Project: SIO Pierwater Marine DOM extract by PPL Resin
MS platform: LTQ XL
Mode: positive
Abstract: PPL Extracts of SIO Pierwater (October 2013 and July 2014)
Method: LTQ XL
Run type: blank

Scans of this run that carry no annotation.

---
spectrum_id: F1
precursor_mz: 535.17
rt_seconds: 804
mz_values: [407.0995, 447.2795, 459.1820, 461.3712, 473.4415, 475.3829, 476.4202, 490.2940, 491.2192, 499.2324, 502.2995, 503.3709, 516.4111, 517.2809]
intensity_values: [19, 17, 9, 11, 14, 23, 11, 17, 45, 21, 25, 100, 16, 60]

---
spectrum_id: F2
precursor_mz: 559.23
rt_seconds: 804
mz_values: [413.3093, 431.4385, 483.2125, 497.2867, 499.2677, 501.3659, 514.7993, 515.4399, 523.3755, 526.3896, 527.3077, 528.8420, 540.4261, 541.2964]
intensity_values: [12, 19, 21, 18, 22, 19, 13, 29, 15, 27, 100, 13, 25, 58]

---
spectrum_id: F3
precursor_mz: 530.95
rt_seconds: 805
mz_values: [317.0259, 455.3706, 457.2147, 468.3707, 469.2614, 471.2789, 473.2007, 486.3980, 487.3464, 495.4018, 498.1954, 499.3422, 512.4533, 513.3878]
intensity_values: [23, 17, 24, 17, 49, 37, 57, 33, 74, 23, 54, 100, 46, 94]

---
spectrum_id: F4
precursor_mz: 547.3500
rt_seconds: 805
mz_values: [419.2848, 459.3151, 471.3091, 473.3422, 485.1612, 487.1918, 488.8520, 503.1096, 509.1469, 511.3641, 515.2817, 516.3771, 529.4525, 530.5817]
intensity_values: [11, 7, 8, 6, 9, 13, 64, 100, 14, 10, 60, 6, 40, 11]

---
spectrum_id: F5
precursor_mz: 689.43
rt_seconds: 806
mz_values: [477.2428, 527.4011, 612.8071, 627.1357, 629.6017, 630.7916, 644.7939, 645.5392, 651.1672, 656.7477, 657.3787, 671.4315, 672.5740, 673.8123]
intensity_values: [21, 23, 38, 17, 42, 26, 53, 27, 27, 33, 100, 64, 21, 29]

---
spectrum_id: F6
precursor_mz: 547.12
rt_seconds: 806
mz_values: [419.2331, 459.5005, 471.2333, 473.3232, 485.4200, 487.2808, 488.8807, 502.8753, 503.5904, 514.3271, 515.3339, 528.2841, 529.3512, 530.7676]
intensity_values: [9, 9, 17, 10, 11, 21, 65, 100, 24, 36, 67, 17, 50, 12]

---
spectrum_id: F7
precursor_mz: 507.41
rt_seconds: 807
mz_values: [379.2943, 405.2801, 418.9222, 431.1336, 433.4047, 445.3632, 447.3659, 463.0632, 471.2717, 475.2217, 476.1559, 479.2845, 489.3284, 490.2746]
intensity_values: [25, 9, 10, 9, 17, 22, 30, 36, 17, 100, 11, 9, 72, 14]

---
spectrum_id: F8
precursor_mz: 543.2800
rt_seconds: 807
mz_values: [331.3608, 415.1403, 467.0862, 481.3665, 483.3257, 484.9277, 499.2056, 505.3827, 507.3406, 511.2568, 512.3911, 513.3552, 525.3569, 526.3342]
intensity_values: [10, 13, 54, 13, 28, 25, 89, 10, 23, 100, 10, 13, 58, 13]

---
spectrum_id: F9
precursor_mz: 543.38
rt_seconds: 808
mz_values: [415.3320, 441.2426, 467.0661, 471.1981, 481.3170, 483.3021, 484.6644, 485.7084, 499.2490, 507.3568, 511.2896, 512.4976, 525.3077, 526.3453]
intensity_values: [17, 13, 43, 13, 12, 23, 28, 11, 52, 19, 100, 22, 72, 27]

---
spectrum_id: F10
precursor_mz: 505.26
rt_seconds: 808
mz_values: [373.2858, 377.3973, 429.1526, 443.2721, 445.4458, 446.5255, 447.3824, 455.1483, 461.2950, 472.6502, 473.3466, 487.2587, 488.2258, 495.7256]
intensity_values: [8, 28, 17, 13, 21, 14, 12, 8, 50, 14, 100, 69, 11, 11]

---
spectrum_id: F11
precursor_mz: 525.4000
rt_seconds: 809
mz_values: [311.1810, 381.2773, 397.2830, 449.2408, 463.2457, 465.3556, 466.4132, 467.3347, 481.3146, 489.2645, 493.2723, 494.3193, 507.3300, 508.5269]
intensity_values: [9, 8, 19, 25, 18, 19, 8, 9, 26, 16, 100, 11, 66, 13]

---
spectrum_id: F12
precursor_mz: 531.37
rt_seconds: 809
mz_values: [403.3223, 411.3574, 454.9819, 457.3551, 471.2559, 472.6658, 473.4782, 486.6840, 487.3511, 493.1596, 495.3498, 499.2763, 513.3786, 514.5081]
intensity_values: [22, 16, 14, 19, 27, 39, 15, 16, 79, 16, 17, 100, 87, 26]

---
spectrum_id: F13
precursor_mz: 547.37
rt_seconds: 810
mz_values: [419.3134, 459.3990, 471.2526, 473.3580, 485.2948, 487.4289, 488.4449, 489.0640, 503.0015, 511.3221, 515.2868, 516.2537, 517.4000, 529.3032]
intensity_values: [15, 9, 15, 11, 11, 19, 12, 46, 100, 11, 83, 15, 10, 49]

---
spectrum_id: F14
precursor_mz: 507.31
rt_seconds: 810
mz_values: [375.2872, 379.2093, 419.3630, 431.3852, 433.3871, 445.2036, 446.4744, 447.2969, 449.2961, 463.2685, 471.3610, 474.6502, 475.3236, 489.3304]
intensity_values: [10, 21, 12, 12, 31, 15, 13, 28, 20, 44, 28, 22, 100, 45]

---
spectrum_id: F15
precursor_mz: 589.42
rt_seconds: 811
mz_values: [377.3386, 461.3665, 501.0663, 513.2338, 515.4279, 526.9898, 529.3622, 530.8090, 544.7651, 545.3939, 557.3197, 558.3451, 571.3713, 572.4017]
intensity_values: [11, 20, 20, 24, 14, 14, 19, 34, 28, 43, 100, 13, 65, 13]

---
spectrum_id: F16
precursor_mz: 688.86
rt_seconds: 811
mz_values: [477.4701, 498.6978, 560.4238, 601.2283, 612.1719, 629.2993, 644.5378, 645.1492, 650.5812, 656.3591, 657.4515, 670.3528, 671.4907, 674.3304]
intensity_values: [21, 30, 23, 23, 22, 41, 26, 56, 22, 83, 100, 39, 83, 22]

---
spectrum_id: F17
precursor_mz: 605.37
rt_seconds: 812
mz_values: [393.3817, 475.4091, 477.3624, 501.5436, 529.1694, 543.2689, 545.2645, 546.7293, 561.1717, 567.3654, 569.1694, 573.4136, 587.2249, 588.1241]
intensity_values: [9, 7, 22, 9, 17, 9, 16, 35, 44, 10, 21, 100, 43, 8]

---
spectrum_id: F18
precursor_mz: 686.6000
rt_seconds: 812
mz_values: [429.2288, 431.2324, 610.0826, 627.4539, 628.7822, 641.9691, 643.5464, 647.9893, 650.3697, 654.4033, 655.3962, 668.6060, 669.4962, 670.5650]
intensity_values: [31, 56, 34, 44, 39, 40, 64, 50, 41, 69, 100, 42, 43, 46]

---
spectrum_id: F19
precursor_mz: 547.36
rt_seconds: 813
mz_values: [419.3214, 445.1968, 447.4094, 471.1382, 473.2998, 485.2484, 487.3365, 488.8947, 503.0383, 511.3616, 515.3403, 516.1956, 529.3125, 530.1778]
intensity_values: [34, 9, 13, 24, 19, 14, 15, 70, 100, 8, 68, 14, 49, 10]

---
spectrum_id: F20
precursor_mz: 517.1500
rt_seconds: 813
mz_values: [388.4791, 389.3684, 443.1671, 457.2706, 471.3708, 472.4754, 473.3666, 479.0161, 481.2927, 484.2431, 485.3194, 489.4487, 498.4475, 499.3908]
intensity_values: [14, 21, 16, 22, 15, 31, 50, 13, 17, 44, 100, 13, 14, 80]

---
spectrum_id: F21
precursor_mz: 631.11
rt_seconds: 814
mz_values: [503.1968, 525.1318, 545.5505, 571.2490, 573.0818, 586.4846, 587.2946, 595.4183, 598.5732, 599.4473, 612.4418, 613.3657, 614.4687, 621.4791]
intensity_values: [30, 29, 21, 28, 22, 46, 71, 38, 53, 100, 26, 85, 22, 26]

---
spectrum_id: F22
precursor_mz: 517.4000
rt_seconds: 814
mz_values: [389.3969, 429.4009, 441.2173, 443.3141, 457.1324, 459.0278, 472.7374, 473.4385, 474.4623, 481.2770, 485.2678, 486.3294, 499.2930, 500.2855]
intensity_values: [25, 15, 26, 20, 22, 18, 27, 36, 14, 12, 100, 19, 88, 17]

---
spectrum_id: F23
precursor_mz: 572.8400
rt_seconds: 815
mz_values: [445.2620, 457.2739, 496.1649, 511.4861, 513.4810, 514.7963, 523.3403, 528.2716, 529.3925, 537.5168, 540.2402, 541.3407, 554.3973, 555.3631]
intensity_values: [28, 15, 19, 26, 17, 19, 17, 28, 37, 13, 56, 100, 44, 56]

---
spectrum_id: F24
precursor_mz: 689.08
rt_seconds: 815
mz_values: [477.2853, 601.4821, 608.4478, 612.5558, 625.0085, 626.2351, 645.1780, 650.6901, 653.4799, 656.3514, 657.3173, 659.6716, 670.2586, 671.3843]
intensity_values: [21, 27, 22, 31, 20, 35, 57, 25, 18, 53, 100, 21, 47, 57]

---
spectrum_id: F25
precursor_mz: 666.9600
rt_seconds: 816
mz_values: [593.3841, 602.6874, 607.5589, 609.2283, 622.1957, 623.1856, 623.9425, 628.5858, 634.4100, 635.3873, 645.6657, 648.4681, 649.3344, 651.5189]
intensity_values: [17, 17, 22, 19, 31, 38, 20, 21, 73, 100, 20, 22, 40, 18]

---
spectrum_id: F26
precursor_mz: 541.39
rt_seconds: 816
mz_values: [327.3339, 413.2357, 465.2606, 479.5043, 481.3922, 482.4887, 483.2640, 496.6785, 497.4498, 505.3214, 509.3463, 510.4940, 523.3311, 524.3382]
intensity_values: [14, 18, 39, 14, 18, 11, 16, 21, 35, 18, 100, 18, 42, 23]

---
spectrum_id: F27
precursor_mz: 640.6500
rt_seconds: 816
mz_values: [429.1657, 513.4459, 580.3228, 581.2707, 595.8043, 597.4944, 602.1776, 608.4080, 609.3971, 611.5880, 622.4676, 623.1893, 623.8699, 631.7462]
intensity_values: [58, 39, 37, 44, 41, 70, 51, 100, 88, 31, 59, 60, 38, 37]

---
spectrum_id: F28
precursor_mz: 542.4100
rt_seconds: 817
mz_values: [328.2238, 414.2374, 415.4200, 466.1860, 467.4907, 498.3060, 499.3809, 504.0606, 504.8419, 510.4482, 511.2831, 513.2403, 524.3032, 525.3857]
intensity_values: [21, 30, 22, 42, 23, 37, 31, 24, 24, 77, 85, 26, 80, 100]

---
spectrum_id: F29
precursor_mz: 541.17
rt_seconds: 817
mz_values: [329.2823, 409.3728, 413.4329, 465.2241, 477.3215, 481.2919, 496.5221, 497.3616, 503.2209, 505.3486, 508.2751, 509.2263, 522.1530, 523.2613]
intensity_values: [16, 16, 22, 19, 17, 16, 32, 41, 16, 28, 66, 100, 30, 67]

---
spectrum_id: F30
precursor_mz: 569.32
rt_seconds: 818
mz_values: [357.1674, 441.4288, 493.1954, 495.3388, 509.3505, 510.1933, 511.0760, 524.9842, 525.6163, 531.0305, 533.2362, 537.3117, 538.2794, 551.3983]
intensity_values: [17, 18, 47, 20, 22, 16, 23, 64, 29, 14, 33, 100, 15, 98]

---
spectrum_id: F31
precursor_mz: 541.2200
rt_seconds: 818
mz_values: [413.2357, 465.2827, 479.2730, 481.4768, 497.3235, 503.3503, 505.4315, 508.3408, 509.2768, 522.3741, 523.3526, 524.4502, 525.5096, 531.3935]
intensity_values: [16, 28, 16, 26, 68, 32, 15, 53, 100, 37, 91, 19, 23, 19]

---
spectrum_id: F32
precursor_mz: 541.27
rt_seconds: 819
mz_values: [413.3881, 465.3163, 467.3378, 477.2839, 479.2812, 481.3398, 482.5611, 497.3748, 503.1024, 505.3781, 508.5772, 509.4713, 522.6373, 523.3672]
intensity_values: [19, 21, 17, 16, 15, 20, 19, 50, 15, 47, 60, 100, 39, 65]

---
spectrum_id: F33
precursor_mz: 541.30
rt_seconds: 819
mz_values: [439.3336, 464.7447, 465.5118, 467.3317, 479.4047, 481.3675, 496.3463, 497.2337, 505.3492, 509.3168, 510.1910, 517.3021, 522.6906, 523.3746]
intensity_values: [14, 16, 15, 13, 18, 28, 12, 51, 25, 100, 13, 15, 32, 59]

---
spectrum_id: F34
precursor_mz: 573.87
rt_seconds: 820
mz_values: [445.2263, 497.1577, 513.4384, 514.3094, 515.3599, 529.3561, 530.3215, 535.7033, 537.1600, 541.4279, 542.4754, 543.3138, 555.3946, 556.3755]
intensity_values: [28, 34, 25, 25, 26, 70, 22, 19, 33, 100, 39, 22, 74, 56]

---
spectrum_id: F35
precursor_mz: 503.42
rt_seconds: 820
mz_values: [375.2997, 415.3487, 427.1943, 429.3816, 443.2547, 445.2946, 459.2165, 460.3367, 465.3469, 467.2972, 471.2525, 472.2513, 485.2651, 486.2926]
intensity_values: [17, 14, 28, 12, 22, 12, 53, 11, 9, 15, 100, 22, 58, 16]

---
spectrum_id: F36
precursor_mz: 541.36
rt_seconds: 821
mz_values: [327.4031, 413.3066, 461.3819, 464.8654, 467.2357, 479.1901, 481.2842, 497.2676, 505.2015, 508.6623, 509.3604, 523.2958, 524.2667, 531.9719]
intensity_values: [14, 22, 17, 22, 20, 33, 19, 44, 43, 18, 100, 64, 18, 14]

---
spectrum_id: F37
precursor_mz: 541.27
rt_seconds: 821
mz_values: [413.3040, 453.2476, 464.5122, 465.2600, 479.2206, 481.2311, 483.1076, 497.1649, 505.3961, 508.4249, 509.3995, 511.1442, 523.2968, 524.4108]
intensity_values: [25, 14, 16, 18, 17, 23, 21, 39, 37, 28, 100, 12, 67, 17]

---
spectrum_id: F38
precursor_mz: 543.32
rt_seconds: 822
mz_values: [415.3317, 455.2792, 466.9981, 481.0261, 483.3186, 493.4271, 497.2462, 499.1705, 500.3640, 507.4161, 511.3116, 512.3781, 525.3117, 526.3676]
intensity_values: [21, 13, 43, 21, 29, 10, 14, 69, 13, 14, 100, 16, 82, 26]

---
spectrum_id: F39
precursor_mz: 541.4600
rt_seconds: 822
mz_values: [461.3732, 465.2884, 467.3147, 481.3631, 483.1661, 497.2769, 505.3940, 508.4481, 509.3571, 510.2697, 511.5966, 523.3029, 524.4111, 525.6651]
intensity_values: [14, 19, 22, 22, 22, 41, 22, 15, 100, 17, 19, 50, 21, 14]

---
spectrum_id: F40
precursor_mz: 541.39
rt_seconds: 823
mz_values: [413.3492, 465.1326, 467.1809, 479.2595, 481.4174, 483.2265, 491.2757, 497.2120, 502.8156, 505.3143, 509.3362, 510.5409, 523.3708, 524.3034]
intensity_values: [17, 24, 15, 15, 20, 20, 10, 37, 9, 30, 100, 13, 45, 19]

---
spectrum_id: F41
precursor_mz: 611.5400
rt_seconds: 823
mz_values: [221.1991, 356.1854, 399.3703, 483.3480, 535.1301, 551.1985, 552.9831, 567.4326, 575.4276, 579.3528, 580.4625, 593.3770, 594.4241, 595.3008]
intensity_values: [23, 47, 27, 21, 34, 24, 21, 50, 32, 100, 24, 64, 29, 23]

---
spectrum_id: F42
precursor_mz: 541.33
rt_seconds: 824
mz_values: [413.3464, 465.3341, 477.1097, 479.3913, 481.1783, 494.3123, 497.2401, 505.3074, 508.2490, 509.3811, 510.5236, 511.4214, 523.2443, 524.4084]
intensity_values: [14, 27, 19, 21, 28, 13, 73, 25, 18, 100, 15, 19, 79, 15]

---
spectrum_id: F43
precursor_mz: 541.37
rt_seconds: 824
mz_values: [413.2686, 465.2706, 467.2565, 479.5234, 480.3725, 481.1721, 482.5507, 483.1664, 497.2826, 505.4291, 509.2288, 510.2824, 523.2107, 524.4470]
intensity_values: [35, 24, 21, 9, 10, 17, 18, 15, 31, 17, 100, 14, 44, 15]

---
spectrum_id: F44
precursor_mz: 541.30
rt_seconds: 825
mz_values: [413.3150, 465.2320, 467.3604, 479.4962, 481.3926, 482.5850, 483.3564, 497.1852, 505.4337, 508.7090, 509.3876, 510.3544, 522.3411, 523.3860]
intensity_values: [18, 23, 14, 14, 29, 13, 17, 52, 34, 39, 100, 15, 15, 67]

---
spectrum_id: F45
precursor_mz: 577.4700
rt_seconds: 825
mz_values: [363.2506, 365.0139, 449.4125, 501.0920, 515.2960, 517.3712, 518.7554, 533.3571, 534.2827, 541.2919, 545.3017, 546.4233, 559.2835, 560.4371]
intensity_values: [11, 17, 12, 37, 20, 14, 15, 44, 13, 15, 100, 36, 76, 12]

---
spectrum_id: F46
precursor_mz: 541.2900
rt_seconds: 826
mz_values: [413.3320, 465.1398, 467.2600, 479.2313, 480.3793, 481.2823, 497.2708, 508.7450, 509.4172, 511.0414, 522.5053, 523.2745, 524.5386, 525.6370]
intensity_values: [47, 29, 25, 38, 16, 24, 63, 46, 100, 20, 19, 64, 18, 19]

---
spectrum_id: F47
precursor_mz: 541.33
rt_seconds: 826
mz_values: [413.3124, 465.1794, 467.2659, 479.4995, 481.3384, 482.4102, 497.1837, 505.3708, 509.3224, 510.3091, 522.7730, 523.4009, 524.6238, 532.6863]
intensity_values: [41, 33, 18, 14, 14, 16, 54, 40, 79, 20, 22, 100, 42, 17]

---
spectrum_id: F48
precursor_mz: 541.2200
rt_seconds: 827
mz_values: [329.2926, 413.3184, 465.1115, 467.4728, 481.3037, 496.7169, 497.4000, 504.4357, 505.3246, 508.3217, 509.3160, 511.3099, 522.3205, 523.3187]
intensity_values: [12, 31, 24, 13, 17, 24, 47, 12, 24, 33, 100, 11, 16, 58]

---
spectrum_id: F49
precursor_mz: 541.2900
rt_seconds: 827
mz_values: [413.3351, 437.1217, 453.1603, 465.1229, 481.2520, 482.9821, 496.7612, 497.4495, 503.3376, 505.4966, 508.5258, 509.4075, 510.6676, 523.1196]
intensity_values: [48, 23, 18, 41, 31, 21, 24, 43, 19, 25, 36, 100, 29, 99]

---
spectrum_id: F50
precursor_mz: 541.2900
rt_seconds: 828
mz_values: [327.2540, 413.2861, 465.2428, 467.3185, 479.5408, 482.5357, 491.3524, 497.4135, 505.4357, 508.4468, 509.3245, 511.5428, 522.1205, 523.2948]
intensity_values: [11, 24, 12, 26, 21, 14, 12, 49, 15, 27, 100, 12, 12, 80]

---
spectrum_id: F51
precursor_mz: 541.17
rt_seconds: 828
mz_values: [353.1706, 413.4044, 465.1860, 479.4331, 481.3497, 483.3481, 497.3118, 504.7916, 505.4902, 508.3583, 509.4243, 522.4999, 523.3682, 532.2671]
intensity_values: [15, 40, 30, 22, 27, 22, 55, 15, 25, 62, 85, 40, 100, 21]

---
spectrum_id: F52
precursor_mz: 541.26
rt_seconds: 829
mz_values: [423.2910, 437.2722, 439.3896, 447.3330, 464.9875, 481.3038, 483.0173, 497.0703, 505.4499, 508.3649, 509.2877, 522.4257, 523.3350, 524.4425]
intensity_values: [14, 13, 11, 12, 34, 15, 23, 35, 15, 11, 100, 29, 56, 20]

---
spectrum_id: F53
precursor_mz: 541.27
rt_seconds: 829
mz_values: [413.2487, 465.1737, 467.5198, 479.3401, 481.2635, 497.0818, 503.0930, 505.3486, 508.2784, 509.3471, 522.6756, 523.3210, 524.0616, 525.4986]
intensity_values: [17, 15, 19, 16, 24, 40, 23, 34, 16, 100, 18, 66, 18, 14]

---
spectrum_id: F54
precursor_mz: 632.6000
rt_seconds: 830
mz_values: [504.7488, 505.5583, 556.2845, 572.3873, 574.2289, 588.2255, 589.3015, 596.3641, 597.3915, 600.4235, 601.3668, 614.3812, 615.3337, 623.6295]
intensity_values: [29, 24, 39, 25, 32, 52, 55, 24, 30, 100, 60, 59, 73, 27]

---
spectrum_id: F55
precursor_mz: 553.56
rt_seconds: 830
mz_values: [425.2690, 451.3787, 477.2671, 479.2880, 491.2602, 493.3144, 495.3871, 509.2551, 517.3823, 521.3323, 522.3917, 523.3597, 535.3789, 536.3408]
intensity_values: [16, 13, 25, 16, 20, 35, 16, 67, 25, 100, 49, 14, 67, 22]

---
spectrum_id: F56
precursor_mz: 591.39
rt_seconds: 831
mz_values: [379.1130, 445.3675, 463.4666, 503.3793, 515.0810, 529.3135, 531.3386, 546.5165, 547.3146, 553.2556, 555.4359, 559.3149, 560.2962, 573.3052]
intensity_values: [31, 18, 37, 14, 29, 16, 23, 25, 61, 18, 36, 100, 19, 92]

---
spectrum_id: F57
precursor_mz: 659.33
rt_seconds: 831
mz_values: [447.1596, 531.3262, 583.0215, 599.6085, 601.4906, 609.2139, 614.8763, 615.5797, 626.4133, 627.4201, 628.5563, 640.5002, 641.3575, 643.2846]
intensity_values: [21, 22, 32, 15, 20, 15, 23, 22, 19, 100, 34, 15, 56, 32]

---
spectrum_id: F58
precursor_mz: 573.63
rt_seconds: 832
mz_values: [427.3041, 445.2933, 497.2952, 500.5813, 511.2097, 513.3237, 529.1147, 537.2453, 541.2993, 542.4127, 543.6246, 551.0324, 555.2928, 556.3972]
intensity_values: [14, 45, 54, 13, 28, 32, 74, 17, 100, 51, 18, 16, 89, 30]

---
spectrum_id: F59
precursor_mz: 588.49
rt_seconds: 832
mz_values: [362.4073, 376.8005, 475.4219, 476.4279, 512.0738, 527.6281, 528.6667, 529.4816, 544.6136, 545.3574, 556.2980, 557.3902, 570.4740, 571.4258]
intensity_values: [35, 32, 33, 24, 40, 29, 24, 28, 51, 51, 61, 60, 100, 84]

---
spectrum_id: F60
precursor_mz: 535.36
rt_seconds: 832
mz_values: [323.2405, 407.2125, 447.3831, 459.1997, 461.3712, 473.3535, 475.3186, 477.3450, 491.1898, 499.2141, 503.3267, 504.3233, 517.3499, 518.4366]
intensity_values: [10, 23, 10, 18, 14, 11, 27, 9, 52, 24, 100, 12, 62, 18]
